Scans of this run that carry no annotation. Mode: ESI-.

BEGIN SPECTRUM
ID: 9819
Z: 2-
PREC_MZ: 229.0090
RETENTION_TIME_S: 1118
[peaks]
53.4599/1.2
60.6010/1.3
70.6820/1.0
80.9158/20.0
92.9947/1.4
99.9245/2.3
100.9249/2.9
125.8723/6.6
157.8628/1.6
161.0003/1.2
181.8968/8.0
182.9546/2.3
184.8771/1.1
186.8731/1.4
188.9970/1.6
202.8881/1.8
204.8840/3.3
209.0028/2.9
211.1348/1.4
218.6675/4.5
229.0097/100.0
248.2890/1.0
END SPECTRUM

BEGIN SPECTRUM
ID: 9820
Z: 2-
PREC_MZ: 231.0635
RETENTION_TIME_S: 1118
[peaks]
99.9247/19.5
100.9327/7.5
115.9198/15.2
116.9278/10.2
127.8697/18.7
129.9358/6.3
140.9599/22.4
143.9515/8.6
144.9231/7.1
156.9550/20.5
159.0421/40.8
167.0673/22.6
175.9417/20.2
181.8975/10.1
184.9500/100.0
186.9341/13.7
187.9419/11.9
190.9928/8.0
210.9816/6.6
211.0009/12.2
218.6653/13.4
231.0639/76.2
END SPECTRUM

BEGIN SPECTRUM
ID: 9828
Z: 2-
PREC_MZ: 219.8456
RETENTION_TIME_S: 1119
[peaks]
129.8667/2.1
143.8984/0.8
158.8852/0.6
159.8940/1.1
160.8416/2.4
161.8565/0.5
184.8761/1.2
201.8348/1.8
201.8819/1.0
202.8869/1.9
219.8455/100.0
237.8560/0.5
END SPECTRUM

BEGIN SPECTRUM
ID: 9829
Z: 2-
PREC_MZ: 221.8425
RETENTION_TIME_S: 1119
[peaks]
145.8987/0.5
160.8853/0.6
161.8934/0.7
162.8382/2.7
176.8368/1.0
177.0341/0.7
184.8762/0.5
186.8722/0.8
202.8872/0.8
203.8315/2.7
204.8840/1.0
219.8450/0.6
221.8425/100.0
END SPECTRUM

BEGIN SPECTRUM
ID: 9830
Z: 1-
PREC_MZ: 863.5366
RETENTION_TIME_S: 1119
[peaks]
213.0148/39.1
218.1289/100.0
407.0164/19.6
460.9707/22.6
642.2859/26.9
END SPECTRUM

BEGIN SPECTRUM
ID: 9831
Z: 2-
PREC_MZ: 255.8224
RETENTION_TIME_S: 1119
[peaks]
112.9846/1.4
201.8348/2.2
217.8503/1.9
218.0052/1.0
219.8454/100.0
255.8230/1.5
END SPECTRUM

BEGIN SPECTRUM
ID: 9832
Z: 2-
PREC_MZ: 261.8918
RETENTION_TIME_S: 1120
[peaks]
60.6217/4.9
95.0566/3.5
99.9249/4.8
115.7484/3.2
127.0507/3.5
160.8415/22.1
201.8351/5.8
202.8868/8.7
210.8916/8.5
218.0176/12.9
219.8454/100.0
220.8534/5.7
223.8395/46.2
224.9072/7.1
225.8367/9.7
228.9023/22.0
240.8020/3.2
242.9185/21.1
243.8100/3.8
246.8695/41.3
261.8927/50.0
279.8574/13.6
END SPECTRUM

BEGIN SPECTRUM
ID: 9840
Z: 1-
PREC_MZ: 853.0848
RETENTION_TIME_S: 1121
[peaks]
60.9402/16.7
60.9435/22.0
74.9504/8.8
104.9223/9.3
112.0950/8.6
213.0140/18.3
583.3658/10.8
701.3522/13.1
784.6927/13.2
803.7045/10.3
853.0886/100.0
END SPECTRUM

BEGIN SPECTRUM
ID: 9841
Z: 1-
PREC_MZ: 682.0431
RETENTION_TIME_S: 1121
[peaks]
60.9383/8.2
60.9415/4.5
92.9950/4.1
143.0110/17.8
213.0139/39.8
229.0102/5.7
239.0137/5.0
453.0336/100.0
519.0491/4.7
650.0511/9.3
682.0432/51.2
END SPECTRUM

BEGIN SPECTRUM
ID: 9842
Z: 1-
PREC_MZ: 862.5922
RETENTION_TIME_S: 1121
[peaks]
60.9463/51.9
88.0488/23.0
213.0152/58.8
710.4793/100.0
776.5829/32.6
END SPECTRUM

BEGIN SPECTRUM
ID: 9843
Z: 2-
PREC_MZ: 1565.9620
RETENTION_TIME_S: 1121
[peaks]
107.8825/25.0
218.9867/100.0
288.3499/24.0
454.3567/23.4
556.3763/28.0
1521.1863/27.8
END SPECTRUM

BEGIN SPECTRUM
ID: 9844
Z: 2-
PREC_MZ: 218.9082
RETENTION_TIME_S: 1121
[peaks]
61.9874/60.1
127.8696/38.7
128.8697/33.5
129.8670/60.6
135.3925/15.0
142.8970/25.5
157.8849/17.2
158.8929/36.5
160.8409/59.3
170.9868/38.6
172.8831/48.8
174.9891/100.0
175.0187/15.2
175.0369/27.8
178.9918/23.6
184.8756/18.1
186.8876/15.6
198.9819/42.1
199.0001/30.7
201.8348/49.8
201.8805/27.4
202.8856/23.8
END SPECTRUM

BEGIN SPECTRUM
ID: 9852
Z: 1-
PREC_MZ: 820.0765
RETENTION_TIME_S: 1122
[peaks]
60.9401/20.5
60.9433/23.9
101.1222/10.7
110.9446/14.2
385.3301/12.7
574.6710/13.5
702.1997/19.7
820.0727/100.0
END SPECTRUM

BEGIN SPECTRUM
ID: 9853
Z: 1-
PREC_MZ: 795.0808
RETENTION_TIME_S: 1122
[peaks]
60.9425/53.3
130.1377/25.0
337.3118/30.7
546.2430/30.9
569.3865/24.1
702.4155/58.2
795.0779/100.0
END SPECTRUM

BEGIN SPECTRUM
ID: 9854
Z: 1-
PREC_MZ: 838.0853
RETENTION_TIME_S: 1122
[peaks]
60.9401/45.6
60.9433/93.5
655.3246/33.6
702.9177/52.9
838.0820/100.0
END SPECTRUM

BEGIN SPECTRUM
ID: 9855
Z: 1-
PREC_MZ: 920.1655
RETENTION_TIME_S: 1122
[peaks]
72.7782/19.5
104.4701/22.3
111.9272/24.6
218.9740/100.0
301.3852/29.8
920.1600/50.0
END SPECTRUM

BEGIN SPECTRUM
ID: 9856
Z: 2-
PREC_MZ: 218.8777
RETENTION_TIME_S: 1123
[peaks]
60.5901/16.5
61.9873/42.7
127.8694/35.3
128.8699/20.8
129.8664/50.3
132.9899/18.9
158.8923/35.4
159.8930/15.0
160.8408/59.4
161.8564/15.3
170.9871/27.1
172.8834/33.2
174.9898/100.0
175.0378/30.4
178.9933/19.2
184.8763/18.2
190.9917/18.0
198.9816/33.5
198.9999/26.1
201.8345/60.6
201.8796/15.4
202.8857/19.4
END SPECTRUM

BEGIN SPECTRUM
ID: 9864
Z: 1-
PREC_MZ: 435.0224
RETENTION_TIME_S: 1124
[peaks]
60.9403/0.8
60.9434/0.6
327.0064/1.9
347.0118/1.7
367.0177/0.6
374.9893/0.5
395.0073/0.8
415.0203/2.1
435.0233/100.0
END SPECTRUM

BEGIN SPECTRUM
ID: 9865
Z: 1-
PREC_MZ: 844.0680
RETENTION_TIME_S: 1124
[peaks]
82.9034/34.5
219.0466/51.9
219.0724/100.0
797.5643/37.6
END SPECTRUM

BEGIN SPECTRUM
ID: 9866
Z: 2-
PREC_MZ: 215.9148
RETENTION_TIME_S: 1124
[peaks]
60.5884/1.1
61.9873/3.1
122.8934/2.0
123.9014/1.0
125.8724/100.0
126.8807/6.9
141.9121/1.1
156.8943/1.7
157.8625/28.3
170.8712/3.5
170.8864/1.3
172.9930/1.7
219.0633/3.6
END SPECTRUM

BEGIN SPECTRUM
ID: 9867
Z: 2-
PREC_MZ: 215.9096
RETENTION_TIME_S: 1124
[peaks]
60.5892/1.1
61.9873/2.3
122.8933/1.5
125.8724/100.0
126.8806/7.5
157.8625/30.0
170.8714/4.4
170.8865/1.3
219.0441/1.8
219.0687/1.8
END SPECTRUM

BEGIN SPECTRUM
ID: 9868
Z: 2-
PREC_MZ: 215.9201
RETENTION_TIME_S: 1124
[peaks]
61.9873/2.8
122.8933/1.9
125.8724/100.0
126.8804/7.2
157.8625/28.6
170.8708/4.4
172.9928/1.3
219.0378/1.6
END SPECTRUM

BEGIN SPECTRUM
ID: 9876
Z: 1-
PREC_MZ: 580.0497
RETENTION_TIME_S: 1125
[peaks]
217.2756/4.8
367.0358/9.0
447.2362/0.8
457.6582/0.7
491.0450/1.7
540.0426/0.9
551.9408/0.8
559.0328/1.8
560.0445/1.5
580.0500/100.0
END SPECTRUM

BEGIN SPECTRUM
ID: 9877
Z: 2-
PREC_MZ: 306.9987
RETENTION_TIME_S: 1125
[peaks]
58.0845/2.7
60.6723/3.4
60.6753/3.0
75.7362/2.7
79.7205/2.8
93.5225/2.8
138.4111/2.2
161.8410/2.7
162.2470/2.3
208.4316/3.0
214.9266/6.1
217.0044/17.6
266.9863/7.0
286.9923/25.8
301.6666/4.4
306.9995/100.0
317.1992/2.4
END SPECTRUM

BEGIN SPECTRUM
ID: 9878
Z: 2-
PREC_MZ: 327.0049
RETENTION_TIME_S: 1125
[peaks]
60.9269/3.0
104.5697/1.9
169.6261/1.6
214.2620/1.9
215.0714/27.5
286.9925/10.4
307.0008/23.3
327.0055/100.0
END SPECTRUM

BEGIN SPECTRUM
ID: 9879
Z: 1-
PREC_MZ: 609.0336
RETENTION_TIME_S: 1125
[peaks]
56.6338/4.2
60.7815/6.2
60.7846/7.5
72.5172/5.0
119.4844/4.5
126.6820/3.6
135.3706/4.3
169.3512/4.5
215.7398/45.8
248.4084/4.7
609.0331/100.0
END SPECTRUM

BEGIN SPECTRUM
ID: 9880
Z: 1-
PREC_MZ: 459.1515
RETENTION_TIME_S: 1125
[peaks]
245.0912/100.0
251.2186/3.6
398.9953/3.4
459.1512/25.7
END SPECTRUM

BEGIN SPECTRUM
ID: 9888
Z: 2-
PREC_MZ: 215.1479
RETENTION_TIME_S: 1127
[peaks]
60.8074/2.2
61.9874/1.5
80.9161/1.2
104.9212/1.0
122.8935/2.6
123.9020/1.2
125.8724/100.0
126.8805/8.6
128.9954/1.2
129.3962/1.1
157.8626/28.6
159.0427/2.8
166.9925/3.3
170.8708/3.2
174.5950/1.1
182.8589/11.5
186.8978/1.4
194.9877/6.7
195.0058/2.4
197.1182/2.1
END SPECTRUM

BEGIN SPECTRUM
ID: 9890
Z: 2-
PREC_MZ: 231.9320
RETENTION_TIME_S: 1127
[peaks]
84.9378/19.6
99.9249/100.0
100.9327/35.4
113.9411/13.1
115.9197/73.8
116.9279/47.7
127.8696/83.1
129.9353/30.4
142.9433/31.9
143.9513/48.0
144.9229/24.2
157.9314/15.5
159.8594/20.0
175.9416/97.0
181.8972/47.4
185.9509/15.6
186.8733/9.6
186.9334/51.0
187.9417/60.8
204.8845/22.2
218.6370/18.3
218.9239/15.9
END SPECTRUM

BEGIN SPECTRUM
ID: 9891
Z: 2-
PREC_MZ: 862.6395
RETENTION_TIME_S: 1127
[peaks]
60.5823/28.2
61.8745/20.1
130.2255/21.6
131.8216/22.2
132.7350/23.5
155.1912/20.4
213.0151/44.4
219.3170/100.0
230.2971/21.5
284.5558/20.7
330.6381/23.1
333.4780/23.9
411.3932/22.6
764.7626/23.4
END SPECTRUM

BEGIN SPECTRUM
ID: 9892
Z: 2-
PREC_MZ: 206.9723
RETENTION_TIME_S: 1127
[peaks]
61.9875/1.2
75.0022/5.7
99.9250/1.9
118.9922/55.6
125.8724/16.8
126.8724/2.9
127.8695/32.5
140.9951/1.2
157.8624/4.7
159.8596/7.6
162.8384/12.5
162.9824/100.0
163.8464/13.9
163.9859/1.2
164.8951/5.1
166.9925/1.4
174.8608/5.8
178.9929/1.4
187.0002/1.5
206.9718/27.1
219.2933/2.3
219.3193/1.0
END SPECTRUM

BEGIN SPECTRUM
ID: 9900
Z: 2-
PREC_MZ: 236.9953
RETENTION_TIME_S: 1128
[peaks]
60.9458/16.1
62.6293/7.0
167.9992/7.2
186.9991/9.1
216.9888/36.4
229.0786/5.9
236.9976/100.0
END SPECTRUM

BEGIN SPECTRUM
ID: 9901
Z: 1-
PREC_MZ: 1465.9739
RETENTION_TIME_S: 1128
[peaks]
108.1474/52.6
375.3525/65.3
709.1157/100.0
1211.7878/68.1
END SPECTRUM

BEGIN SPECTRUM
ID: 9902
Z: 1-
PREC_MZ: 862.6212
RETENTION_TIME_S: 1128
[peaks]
90.0922/8.8
101.9634/11.2
213.0141/23.4
215.9320/18.5
215.9574/100.0
435.0193/13.4
550.7269/11.0
END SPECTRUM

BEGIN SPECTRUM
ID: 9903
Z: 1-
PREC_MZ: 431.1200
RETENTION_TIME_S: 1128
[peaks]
79.9995/6.5
173.0581/43.2
173.9712/6.1
199.0372/78.5
215.2243/94.7
231.0753/100.0
301.7024/16.8
306.1832/7.2
342.0886/8.3
370.9822/8.3
388.3883/6.9
390.9941/15.2
411.0039/24.8
431.1220/17.0
END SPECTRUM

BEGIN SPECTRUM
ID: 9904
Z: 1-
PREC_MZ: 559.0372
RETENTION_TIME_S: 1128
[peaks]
81.1041/1.4
93.8921/2.1
94.0555/1.4
173.0777/1.9
215.2189/23.7
364.8264/1.7
539.0300/3.1
559.0355/100.0
END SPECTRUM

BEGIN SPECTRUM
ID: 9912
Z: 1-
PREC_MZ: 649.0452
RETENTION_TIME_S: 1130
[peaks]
59.0392/1.4
60.9427/1.5
60.9459/2.9
99.0931/1.2
213.0158/4.0
215.0203/20.0
347.0132/1.5
367.0221/2.3
371.9492/1.5
387.0219/1.5
435.0236/19.2
541.0281/1.5
580.0508/2.1
606.1428/1.2
629.0389/3.9
649.0461/100.0
END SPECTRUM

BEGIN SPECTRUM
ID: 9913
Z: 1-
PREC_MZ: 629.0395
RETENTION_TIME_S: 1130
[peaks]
101.9495/1.2
111.9731/1.2
118.1173/1.3
175.0432/1.4
218.0840/3.6
218.1108/5.6
255.7956/1.3
501.0167/1.7
521.0154/1.7
627.4773/1.4
629.0392/100.0
END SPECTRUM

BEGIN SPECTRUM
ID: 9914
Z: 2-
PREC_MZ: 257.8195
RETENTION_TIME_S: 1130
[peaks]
203.8314/1.6
217.5769/2.7
219.8455/48.3
221.8425/100.0
257.8199/2.7
END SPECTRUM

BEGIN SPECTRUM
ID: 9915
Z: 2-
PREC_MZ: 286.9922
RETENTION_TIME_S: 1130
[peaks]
59.0239/3.7
60.1009/2.5
60.6895/5.1
65.2975/2.6
101.0904/2.7
122.9646/2.8
160.5870/2.4
206.9877/3.3
216.7532/20.1
226.9922/3.3
236.9961/3.5
237.8701/2.8
247.0003/3.3
266.9848/17.1
286.9927/100.0
END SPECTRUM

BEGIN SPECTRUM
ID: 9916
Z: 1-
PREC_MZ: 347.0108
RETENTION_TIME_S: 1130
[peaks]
65.9402/2.4
95.8819/2.6
182.0363/2.4
216.7596/7.2
240.9897/2.8
252.1765/2.9
259.0179/3.4
286.9951/4.0
306.9978/10.8
327.0059/27.4
347.0124/100.0
END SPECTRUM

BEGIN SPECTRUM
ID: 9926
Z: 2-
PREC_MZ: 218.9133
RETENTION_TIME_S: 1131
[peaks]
60.6169/24.6
61.9871/56.7
127.8694/27.2
128.8695/27.3
129.8665/79.6
132.9895/21.9
142.8971/28.4
157.8850/29.5
158.8919/42.7
159.8938/26.5
160.8413/64.4
161.8560/24.2
170.9872/37.7
172.8835/26.8
174.9894/100.0
175.0371/51.6
178.9922/29.9
198.9817/43.0
198.9992/48.8
201.8353/91.6
201.8793/31.0
202.8862/34.5
END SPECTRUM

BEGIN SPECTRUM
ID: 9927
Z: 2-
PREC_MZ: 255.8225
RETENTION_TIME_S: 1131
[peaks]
112.9846/1.1
201.8349/1.4
217.8498/2.1
219.8454/100.0
255.8225/1.2
END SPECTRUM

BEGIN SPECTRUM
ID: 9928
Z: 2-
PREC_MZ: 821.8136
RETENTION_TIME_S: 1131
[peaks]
57.9267/30.7
58.8576/30.7
59.8981/32.0
60.9362/46.4
60.9393/51.9
82.2100/31.4
168.4513/30.5
169.1743/34.1
277.0142/35.3
301.6568/100.0
403.1428/38.5
701.5049/60.4
726.7051/37.7
END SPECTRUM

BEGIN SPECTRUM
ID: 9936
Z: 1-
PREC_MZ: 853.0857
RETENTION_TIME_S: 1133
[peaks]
60.9400/25.5
213.0144/20.5
259.8202/12.9
632.3864/13.5
853.0920/100.0
END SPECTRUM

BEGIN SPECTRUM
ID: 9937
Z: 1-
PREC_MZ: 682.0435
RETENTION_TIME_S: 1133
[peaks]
60.9394/11.1
92.9947/5.7
143.0110/20.2
172.8381/4.2
213.0140/41.8
215.7474/3.7
226.7909/4.0
229.0091/6.7
240.1725/4.2
284.0065/4.7
400.0261/4.0
453.0343/100.0
508.3744/4.1
650.0491/10.7
682.0427/51.3
END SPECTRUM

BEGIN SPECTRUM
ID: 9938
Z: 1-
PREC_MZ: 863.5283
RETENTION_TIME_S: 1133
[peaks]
213.0142/100.0
253.2023/45.0
435.0281/58.6
END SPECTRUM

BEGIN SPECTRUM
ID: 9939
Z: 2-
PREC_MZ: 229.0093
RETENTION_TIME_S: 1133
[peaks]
55.7741/1.2
60.5880/1.6
73.5542/1.0
80.9158/25.1
99.6596/1.1
99.9246/2.6
100.9246/2.6
125.8723/7.0
142.9912/1.1
157.8624/1.9
181.8971/8.4
182.9547/3.0
184.8771/1.8
185.0581/1.5
188.9966/2.7
202.8867/2.2
204.8848/2.6
209.0033/2.3
210.9494/1.3
219.0327/4.9
229.0097/100.0
246.9314/1.2
END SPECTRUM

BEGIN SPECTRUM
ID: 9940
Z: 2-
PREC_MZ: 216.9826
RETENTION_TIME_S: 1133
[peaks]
60.5885/5.0
61.9873/14.6
80.9159/5.3
124.8906/2.8
125.8725/8.1
126.8727/7.4
127.8695/100.0
128.8772/9.4
133.0456/3.3
140.8989/4.1
145.0263/14.8
155.8862/5.3
156.8948/10.6
157.8627/4.6
159.8596/27.1
170.8863/9.2
172.9923/25.8
173.0579/3.2
181.8968/8.0
184.8580/4.5
184.8895/3.0
219.0294/9.5
END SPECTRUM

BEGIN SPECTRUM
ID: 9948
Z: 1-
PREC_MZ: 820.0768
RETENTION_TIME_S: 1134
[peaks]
60.9401/14.9
301.7059/17.0
509.2473/5.5
820.0766/100.0
END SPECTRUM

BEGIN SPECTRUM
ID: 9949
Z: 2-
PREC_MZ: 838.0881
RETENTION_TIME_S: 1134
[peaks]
60.9392/65.9
87.1296/35.9
118.6164/31.9
175.9400/36.2
199.4918/30.1
553.2690/36.7
702.4088/36.8
838.0838/100.0
END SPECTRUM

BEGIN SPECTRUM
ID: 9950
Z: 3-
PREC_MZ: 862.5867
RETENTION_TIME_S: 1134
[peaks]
301.6569/100.0
306.4862/38.3
444.3740/43.1
681.0369/39.9
702.2015/47.5
1931.1785/42.7
END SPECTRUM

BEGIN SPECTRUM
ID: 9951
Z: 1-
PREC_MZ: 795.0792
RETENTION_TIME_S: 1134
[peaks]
60.9401/64.9
60.9436/55.4
213.0139/28.2
301.7087/57.5
368.3173/31.6
520.8609/30.8
622.3256/26.7
661.6200/27.7
702.8220/58.4
795.0795/100.0
END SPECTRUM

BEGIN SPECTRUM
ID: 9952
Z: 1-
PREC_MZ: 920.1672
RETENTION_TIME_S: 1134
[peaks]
269.7380/38.2
308.1249/40.7
427.4881/37.8
702.8721/100.0
750.9468/42.7
905.4041/51.5
920.1586/74.5
END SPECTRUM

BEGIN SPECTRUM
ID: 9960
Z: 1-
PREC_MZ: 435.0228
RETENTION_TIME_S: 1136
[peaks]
60.9424/1.1
174.9559/0.8
327.0068/2.0
347.0134/2.3
347.2415/0.5
367.0195/0.7
374.9887/0.8
385.0261/0.8
395.0096/0.9
415.0201/2.1
435.0231/100.0
END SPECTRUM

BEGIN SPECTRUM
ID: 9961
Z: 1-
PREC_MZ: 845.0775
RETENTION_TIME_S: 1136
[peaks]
71.9911/20.0
197.9798/22.8
210.8330/24.1
219.0561/100.0
301.7046/33.4
845.0742/57.4
END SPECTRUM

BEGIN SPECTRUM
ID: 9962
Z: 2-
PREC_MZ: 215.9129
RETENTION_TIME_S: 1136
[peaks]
61.9874/3.0
122.8932/1.9
125.8725/100.0
126.8805/7.8
156.8946/1.2
157.8626/28.3
170.8706/4.0
219.0699/2.9
END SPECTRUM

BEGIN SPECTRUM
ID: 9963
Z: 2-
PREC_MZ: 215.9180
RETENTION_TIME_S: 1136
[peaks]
60.9383/1.4
61.9874/3.6
125.8725/100.0
126.8717/1.0
126.8804/7.8
156.8952/1.3
157.8626/29.5
170.8711/5.1
170.8861/1.2
172.9924/1.5
219.0513/1.4
END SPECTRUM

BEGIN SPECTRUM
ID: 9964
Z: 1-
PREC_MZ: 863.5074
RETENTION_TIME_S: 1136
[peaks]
60.9353/39.6
60.9384/72.9
72.0720/29.9
92.0536/29.9
189.0226/30.8
213.0146/100.0
385.3438/45.2
435.0182/32.6
701.9700/50.4
END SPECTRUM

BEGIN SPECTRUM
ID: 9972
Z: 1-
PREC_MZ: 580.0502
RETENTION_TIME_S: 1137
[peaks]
144.9481/0.7
218.9782/2.5
270.1767/0.7
347.0273/1.0
367.0359/9.6
491.0445/1.8
526.0826/0.7
559.0380/1.4
560.0481/2.0
580.0500/100.0
END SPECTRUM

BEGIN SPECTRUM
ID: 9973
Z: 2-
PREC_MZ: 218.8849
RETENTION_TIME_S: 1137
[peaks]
59.9384/16.0
60.5877/28.0
61.9872/44.3
127.8697/22.1
128.8698/30.3
129.8670/38.7
154.9922/15.4
158.8923/32.2
160.8413/41.8
170.9862/19.8
172.8827/17.2
174.9900/100.0
175.0377/29.5
178.9917/15.1
184.8762/27.7
190.9909/18.6
198.9818/42.2
198.9999/26.8
201.8347/76.0
201.8802/16.2
202.8874/21.4
237.8568/19.2
END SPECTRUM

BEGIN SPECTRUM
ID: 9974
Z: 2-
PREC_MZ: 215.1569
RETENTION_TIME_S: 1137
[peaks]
60.7820/2.3
61.9874/1.3
78.9178/1.3
80.9162/1.2
122.8938/3.8
125.8724/100.0
126.8801/8.2
128.9954/1.1
153.1286/1.0
157.8626/28.2
159.0419/1.8
166.9923/3.1
170.8704/4.3
182.8589/9.0
194.9873/4.8
195.0058/1.7
197.1193/1.0
END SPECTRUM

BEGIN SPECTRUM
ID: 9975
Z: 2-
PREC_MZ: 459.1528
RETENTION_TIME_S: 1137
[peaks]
50.6412/4.1
52.8754/3.5
60.9459/6.6
60.9490/4.6
62.4477/3.7
73.1476/3.3
78.1045/3.7
138.2329/3.2
242.9673/3.9
245.0909/100.0
300.9012/3.8
427.1877/3.9
459.1544/21.6
END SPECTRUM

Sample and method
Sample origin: Danio rerio
MS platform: Thermo Q Exactive HF-X Orbitrap
Time: 4 weeks
Genotype: wild type
Method: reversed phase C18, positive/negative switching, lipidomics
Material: muscle
Run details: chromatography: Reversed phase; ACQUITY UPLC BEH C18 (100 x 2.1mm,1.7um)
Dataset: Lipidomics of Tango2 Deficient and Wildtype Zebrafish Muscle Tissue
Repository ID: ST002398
